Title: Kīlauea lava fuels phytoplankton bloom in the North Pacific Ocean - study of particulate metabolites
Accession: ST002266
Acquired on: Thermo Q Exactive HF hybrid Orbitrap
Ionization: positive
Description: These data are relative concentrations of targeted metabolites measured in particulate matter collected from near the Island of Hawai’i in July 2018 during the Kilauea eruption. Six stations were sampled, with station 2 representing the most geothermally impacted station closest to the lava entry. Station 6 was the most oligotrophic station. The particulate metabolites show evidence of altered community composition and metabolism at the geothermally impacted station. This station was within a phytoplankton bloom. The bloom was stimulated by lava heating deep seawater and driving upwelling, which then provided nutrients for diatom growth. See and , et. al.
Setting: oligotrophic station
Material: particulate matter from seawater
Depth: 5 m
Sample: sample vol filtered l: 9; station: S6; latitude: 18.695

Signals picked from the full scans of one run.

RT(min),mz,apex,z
12.00,582.4942,3.4e4,-
12.02,394.8275,4.1e4,-
12.03,118.1228,4.0e4,-
12.03,144.9707,4.3e4,-
12.03,122.5384,3.9e4,-
12.03,144.9959,3.6e4,-
12.05,102.0275,5.7e4,-
12.05,124.0414,1.1e5,-
12.06,111.5379,3.3e4,-
12.07,222.6133,5.2e4,-
12.07,131.0350,3.5e4,-
12.10,111.0205,4.0e5,-
12.10,199.9880,3.8e5,-
12.10,131.0349,3.6e4,-
12.12,124.0413,7.8e4,-
12.12,95.0496,8.0e4,-
12.12,486.2425,4.3e4,-
12.13,260.6747,2.4e5,2
12.13,359.3155,2.2e5,1
12.13,240.1614,1.3e5,2
12.13,102.0917,9.3e4,-
12.13,267.2681,3.9e4,-
12.13,248.1477,3.5e4,-
12.13,376.3421,3.4e4,-
12.13,381.2975,3.3e4,-
12.13,341.3050,1.0e5,1
12.13,443.2681,6.1e4,-
12.15,103.9559,2.2e5,-
12.15,111.0205,3.4e5,-
12.15,111.5379,3.7e4,-
12.17,199.0076,3.5e4,-
12.20,214.9862,5.8e4,-
12.20,390.3133,3.4e4,-
12.21,111.0205,3.4e5,-
12.21,111.5219,3.4e4,-
12.23,428.3372,6.1e4,1
12.25,111.0205,5.0e5,-
12.25,123.0459,2.6e5,-
12.26,102.0274,5.4e4,-
12.26,144.9708,4.3e4,-
12.26,199.9880,4.0e5,1
12.26,222.6136,4.8e4,-
12.27,95.0496,6.8e4,-
12.28,271.2744,8.6e5,1
12.30,111.0206,6.6e5,-
12.30,125.0380,1.2e5,-
12.30,188.5634,9.1e4,-
12.30,111.5222,7.1e4,-
12.30,207.0176,5.8e4,-
12.30,113.0170,4.3e4,-
12.30,184.9856,4.2e4,-
12.30,174.9567,3.6e4,-
12.31,113.5176,3.6e4,-
12.31,535.8386,2.9e5,1
12.31,531.8441,8.9e4,-
12.31,508.8278,6.0e4,-
12.31,490.8172,5.5e4,-
12.31,197.0201,4.8e4,-
12.31,492.8162,4.8e4,-
12.31,533.8430,4.1e4,-
12.32,199.9880,5.5e5,1
12.32,111.0206,4.2e5,-
12.32,494.8119,2.3e5,1
12.32,156.9906,2.1e5,-
12.32,541.7949,1.8e5,-
12.32,181.0144,1.3e5,-
12.32,141.9835,7.8e4,-
12.32,102.0410,6.5e4,-
12.32,183.0099,5.1e4,-
12.32,144.9935,4.7e4,-
12.32,122.5567,4.1e4,-
12.32,275.8890,3.5e4,-
12.32,512.8225,3.3e4,-
12.32,144.9704,3.8e4,-
12.33,111.0205,4.4e5,-
12.34,115.0603,3.5e4,-
12.35,303.8837,4.2e5,-
12.35,228.9331,1.9e5,-
12.35,190.9826,1.1e5,-
12.37,111.5379,3.3e4,-
12.39,172.9564,4.2e5,1
12.39,284.2947,2.5e5,1
12.39,103.9559,2.3e5,-
12.40,342.8123,5.0e4,-
12.41,199.9880,3.5e5,-
12.42,188.5634,1.1e5,-
12.42,111.0205,3.4e5,-
12.42,102.0272,3.7e4,-
12.43,200.0076,7.2e5,-
12.45,111.0204,3.1e5,-
12.45,122.5563,4.0e4,-
12.46,144.9938,4.6e4,-
12.46,197.0200,4.6e4,-
12.46,102.0272,4.9e4,-
12.46,343.7720,3.2e4,-
12.47,111.0205,4.1e5,-
12.49,222.6124,4.9e4,2
12.49,188.5634,8.4e4,-
12.49,102.0273,5.3e4,-
12.50,124.0412,8.2e4,-
12.50,144.9705,4.7e4,-
12.50,122.5383,3.9e4,-
12.50,131.0351,5.7e4,-
12.50,144.9944,4.7e4,-
12.51,172.9564,3.8e5,-
12.51,111.5218,3.7e4,-
12.51,102.0426,3.5e4,-
12.51,111.5379,3.5e4,-
12.52,122.5568,4.0e4,-
12.52,327.8772,3.3e4,-
12.55,310.3104,4.2e4,-
12.55,199.9880,3.6e5,1
12.56,118.1229,9.6e4,-
12.58,111.5379,3.4e4,-
12.58,124.0413,9.7e4,-
12.59,103.9559,2.1e5,-
12.59,102.0410,5.8e4,-
12.59,122.5564,4.3e4,-
12.60,102.0276,5.2e4,-
12.60,222.6142,4.4e4,-
12.61,228.1958,3.9e4,-
12.65,111.0206,5.9e5,-
12.65,109.5219,3.8e5,-
12.65,303.8838,3.4e5,-
12.65,228.9332,1.7e5,-
12.65,170.4693,1.1e5,-
12.65,190.9826,1.1e5,-
12.65,345.8606,8.4e4,-
12.65,302.8861,6.9e4,-
12.65,287.3969,6.2e4,-
12.65,270.9100,5.6e4,-
12.65,322.3999,5.0e4,-
12.65,212.9860,4.9e4,-
12.65,111.5222,4.7e4,-
12.65,533.8430,4.1e4,-
12.65,535.8387,2.1e5,-
12.65,494.8119,1.8e5,-
12.65,156.9906,1.5e5,-
12.65,508.8282,5.8e4,-
12.65,531.8443,5.6e4,-
12.65,304.3849,5.0e4,-
12.65,490.8174,5.0e4,-
12.65,275.8890,3.9e4,-
12.65,195.0200,3.7e4,-
12.67,291.9333,5.0e4,-
12.68,95.0443,3.2e5,-
12.68,144.9949,4.7e4,-
12.68,102.0413,5.5e4,-
12.68,122.5569,3.7e4,-
12.69,222.6124,5.0e4,-
12.69,111.5380,3.7e4,-
12.69,197.0201,5.0e4,-
12.69,489.2487,4.2e4,-
12.69,360.3108,4.1e4,-
12.70,674.4630,4.3e5,1
12.70,103.9559,2.2e5,-
12.70,297.2788,1.1e5,1
12.70,601.3737,4.9e4,1
12.70,679.4181,4.8e4,1
12.70,657.4364,8.0e4,1
12.70,348.1952,4.0e4,-
12.70,527.3005,3.5e4,-
12.71,545.3114,1.0e5,1
12.71,323.1853,3.3e4,-
12.72,197.0200,4.5e4,-
12.73,188.5634,1.0e5,-
12.73,384.3473,2.9e5,1
12.73,338.3417,2.6e5,1
12.73,228.1958,9.9e4,-
12.73,244.1907,4.1e4,-
12.73,226.1802,4.0e4,-
12.76,111.5221,3.6e4,-
12.77,218.1571,3.3e4,-
12.78,103.9559,2.4e5,-
12.80,197.0201,4.1e4,-
12.82,91.0296,1.4e5,-
12.82,122.5564,3.9e4,-
12.86,102.0274,5.3e4,-
12.86,122.5385,3.7e4,-
12.86,131.0349,3.6e4,-
12.87,474.3134,1.1e5,1
12.87,111.0205,3.2e5,-
12.88,102.0410,4.7e4,-
12.88,197.0198,3.4e4,-
12.89,214.9862,5.8e4,-
12.89,111.5380,3.4e4,-
12.89,197.0201,4.4e4,-
12.91,111.0205,3.6e5,-
12.91,118.1228,9.5e4,-
12.92,144.9950,4.2e4,-
12.93,124.0412,9.1e4,-
12.93,111.5379,3.4e4,-
12.93,143.5621,4.7e4,-
12.94,235.8688,6.9e4,-
12.94,371.3156,5.7e4,-
12.98,111.0205,4.0e5,-
12.98,156.9906,1.3e5,-
13.00,111.0207,3.7e5,-
13.00,124.0413,8.3e4,-
13.00,197.0201,3.8e4,-
13.00,122.5569,3.5e4,-
13.01,111.0205,4.5e5,-
13.01,215.9833,8.9e4,-
13.01,111.5222,5.6e4,-
13.01,188.5634,1.0e5,-
13.03,197.0201,4.7e4,-
13.03,103.9559,2.2e5,-
13.03,125.0380,1.0e5,-
13.03,95.0496,8.1e4,-
13.05,172.9564,3.7e5,-
13.05,222.6147,3.3e4,-
13.06,111.0205,4.0e5,-
13.08,105.0451,1.1e5,-
13.08,124.0429,7.1e4,-
13.09,222.6124,4.8e4,-
13.10,131.0350,4.2e4,-
13.11,188.5634,8.4e4,-
13.11,391.2843,5.0e5,1
13.12,111.0205,3.4e5,-
13.13,91.0296,1.3e5,-
13.14,102.0425,3.3e4,-
13.16,144.9702,4.7e4,-
13.16,122.5379,3.4e4,-
13.17,209.9873,2.3e5,-
13.17,102.0416,4.1e4,-
13.18,111.0205,3.3e5,-
13.18,91.0296,1.4e5,-
13.21,336.8687,3.4e4,-
13.24,103.9559,2.2e5,-
13.26,91.0296,1.5e5,-
13.26,102.0413,3.7e4,-
13.27,111.0206,3.5e5,-
13.27,222.6132,4.5e4,-
13.27,102.0275,3.9e4,-
13.28,103.9559,2.1e5,-
13.29,172.9564,3.5e5,1
13.29,111.0205,3.5e5,-
13.30,293.9304,5.0e4,-
13.31,172.9564,3.3e5,1
13.32,102.0277,4.3e4,-
13.32,122.5386,3.4e4,-
13.36,105.0451,1.1e5,-
13.36,197.0201,3.7e4,-
13.37,102.0413,4.2e4,-
13.39,91.0296,1.4e5,-
13.39,188.5635,8.1e4,-
13.39,196.0479,7.8e4,-
13.39,114.0174,3.6e4,-
13.40,111.0206,3.7e5,-
13.40,222.6130,4.5e4,-
13.42,105.0451,1.1e5,-
13.45,124.0412,8.9e4,-
13.45,197.0200,3.7e4,-
13.49,419.3157,5.1e4,-
13.49,144.9943,4.6e4,-
13.49,197.0201,3.3e4,-
13.49,111.0205,3.7e5,-
13.49,105.0451,1.2e5,-
13.50,214.9426,3.5e5,-
13.50,124.0412,8.2e4,-
13.50,218.9367,4.8e4,-
13.50,310.8625,3.8e4,-
13.51,108.0232,5.7e4,-
13.52,111.0206,3.7e5,-
13.52,102.0276,4.2e4,-
13.52,340.3574,3.5e4,-
13.52,122.5386,3.4e4,-
13.52,218.1571,3.2e4,-
13.53,205.0172,1.7e5,-
13.53,131.0350,4.1e4,-
13.54,111.0205,6.4e5,-
13.54,109.5219,5.4e5,-
13.54,199.9881,3.9e5,-
13.54,156.9906,1.3e5,-
13.54,153.9933,1.2e5,-
13.54,132.0352,6.8e4,-
13.54,212.9859,6.3e4,-
13.54,186.9563,3.5e4,-
13.54,111.5222,4.6e4,-
13.56,216.9397,2.3e5,-
13.60,103.9559,2.5e5,-
13.62,111.5222,4.1e4,-
13.62,111.0205,3.3e5,-
13.63,91.0296,1.4e5,-
13.65,144.9945,3.9e4,-
13.65,102.0414,3.3e4,-
13.65,111.0205,3.3e5,-
13.67,91.0296,1.3e5,-
13.68,102.0276,3.8e4,-
13.68,122.5385,3.3e4,-
13.69,197.0199,3.6e4,-
13.70,111.0206,3.2e5,-
13.72,103.9559,2.2e5,-
13.73,111.0206,3.2e5,-
13.76,91.0296,1.4e5,-
13.76,222.6128,4.3e4,-
13.78,102.0416,3.2e4,-
13.80,111.0205,3.2e5,-
13.80,477.2931,1.1e5,1
13.80,494.3196,8.0e4,1
13.82,111.5219,3.8e4,-
13.85,91.0296,1.4e5,-
13.87,124.0413,7.3e4,-
13.87,144.9704,4.8e4,-
13.87,111.0206,3.5e5,-
13.89,531.4081,7.8e4,1
13.89,131.0351,4.4e4,-
13.90,105.0451,1.1e5,-
13.91,103.9559,2.3e5,-
13.92,102.0413,3.7e4,-
13.92,579.5461,3.5e4,-
13.93,91.0296,1.3e5,-
13.94,103.9559,2.5e5,-
13.95,197.0201,3.6e4,-
13.96,115.0603,3.6e4,-
13.98,222.6136,3.9e4,-
14.00,111.0206,3.1e5,-
14.01,102.0273,3.3e4,-
14.01,199.9881,2.0e5,-
14.02,131.0350,3.3e4,-
14.04,133.0635,3.4e4,-
14.05,91.0296,1.4e5,-
14.05,509.5044,8.4e4,1
14.07,124.0413,8.2e4,-
14.07,103.0376,3.7e4,-
14.07,111.5221,3.3e4,-
14.08,91.0296,1.4e5,-
14.11,310.7597,3.8e4,-
14.12,222.6132,4.0e4,-
14.14,156.9906,8.8e4,-
14.14,124.0427,6.8e4,-
14.17,111.0206,3.3e5,-
14.17,118.1228,3.7e4,-
14.17,111.5222,3.4e4,-
14.20,537.5358,5.5e4,1
14.23,105.0451,1.2e5,-
14.23,144.9956,3.9e4,-
14.24,131.0350,3.2e4,-
14.25,111.0205,3.2e5,-
14.26,148.1120,9.0e4,-
14.26,198.1853,7.6e4,-
14.26,163.1328,7.2e4,-
14.26,196.0479,7.2e4,-
14.26,222.6133,4.4e4,-
14.27,188.0617,5.0e5,2
14.27,199.1805,1.5e5,1
14.27,187.1263,1.1e5,-
14.27,217.0888,1.0e5,-
14.27,228.2322,1.0e5,-
14.27,279.1591,9.2e4,-
14.27,95.0495,8.3e4,-
14.27,215.0867,7.4e4,-
14.27,140.1434,4.2e4,-
14.27,142.0038,3.8e4,-
14.27,167.5485,3.7e4,-
14.27,231.8747,1.9e5,-
14.27,370.0664,7.0e4,-
14.27,186.1853,6.7e4,-
14.27,199.0536,6.6e4,-
14.27,159.0304,6.0e4,-
14.27,319.0537,5.6e4,-
14.27,182.0270,4.9e4,-
14.27,160.0228,4.8e4,-
14.27,214.0638,3.7e4,-
14.28,215.0894,1.4e5,-
14.28,209.0768,5.7e4,-
14.28,536.1657,2.2e5,1
14.28,91.0296,1.4e5,-
14.28,180.0729,9.9e4,-
14.28,278.0270,4.8e4,-
14.29,105.0451,1.3e5,-
14.29,216.0962,1.0e5,-
14.29,214.1152,3.2e4,-
14.30,95.0496,6.7e4,-
14.31,144.9677,3.6e4,-
14.32,111.0205,3.4e5,-
14.34,233.8718,1.9e5,-
14.35,103.9559,2.4e5,-
14.35,91.0296,1.4e5,-
14.35,216.0941,9.1e4,-
14.36,144.9942,5.2e4,-
14.36,106.0529,5.1e4,-
14.36,111.5221,3.3e4,-
14.38,124.0422,5.3e4,-
14.39,111.0205,3.4e5,-
14.40,291.8303,1.1e5,-
14.40,698.4994,4.2e4,1
14.41,111.0205,3.2e5,-
14.42,216.0964,7.3e4,-
14.42,582.5935,6.6e4,1
14.43,91.0296,1.4e5,-
14.44,559.5176,1.2e5,1
14.45,95.0609,7.6e4,-
14.45,547.3997,4.3e4,1
14.45,144.9953,4.7e4,-
14.46,351.7860,3.4e4,-
14.47,144.9708,5.0e4,-
14.48,92.0374,4.8e5,-
14.48,111.0205,3.3e5,-
14.48,144.5327,3.3e4,-
